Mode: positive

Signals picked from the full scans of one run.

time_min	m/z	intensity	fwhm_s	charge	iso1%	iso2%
17.43	614.507	1.3e1	3	-	-	-
17.43	642.596	1.2e1	6	-	-	-
17.43	105.959	8.1e0	6	-	-	-
17.43	374.322	5.1e0	3	-	-	-
17.44	608.627	3.7e1	4	-	-	-
17.44	620.614	3.4e1	8	-	-	-
17.44	182.190	3.4e1	4	-	-	-
17.44	217.111	3.0e1	10	-	-	-
17.44	662.664	2.0e1	6	-	-	-
17.44	624.634	1.9e1	3	-	-	-
17.44	631.586	1.2e1	4	-	-	-
17.44	479.448	1.0e1	4	-	-	-
17.44	550.540	3.2e1	13	-	-	-
17.44	674.669	1.9e1	5	-	-	-
17.44	223.991	1.3e1	6	-	-	-
17.44	573.515	8.3e0	4	-	-	-
17.45	566.574	3.4e1	8	-	-	-
17.45	554.567	2.9e1	3	-	-	-
17.45	563.532	1.9e1	5	-	-	-
17.45	690.684	1.7e1	7	-	-	-
17.45	484.501	1.1e1	6	-	-	-
17.46	688.693	1.4e1	4	-	-	-
17.46	274.170	8.3e0	4	-	-	-
17.47	536.521	2.6e1	6	-	-	-
17.47	652.684	1.7e1	4	-	-	-
17.47	660.656	1.2e1	6	-	-	-
17.47	730.706	8.2e0	7	-	-	-
17.48	581.588	1.3e1	6	-	-	-
17.48	259.159	1.3e1	7	-	-	-
17.48	408.356	9.1e0	4	-	-	-
17.48	469.929	8.1e0	6	-	-	-
17.49	608.613	2.6e1	3	-	-	-
17.49	616.586	2.6e1	6	-	-	-
17.49	562.550	2.4e1	6	-	-	-
17.49	450.390	6.1e0	5	-	-	-
17.50	594.595	3.3e1	5	-	-	-
17.50	618.604	3.1e1	5	-	-	-
17.50	676.675	2.2e1	4	-	-	-
17.50	592.584	3.5e1	5	-	-	-
17.50	265.964	3.2e1	3	-	-	-
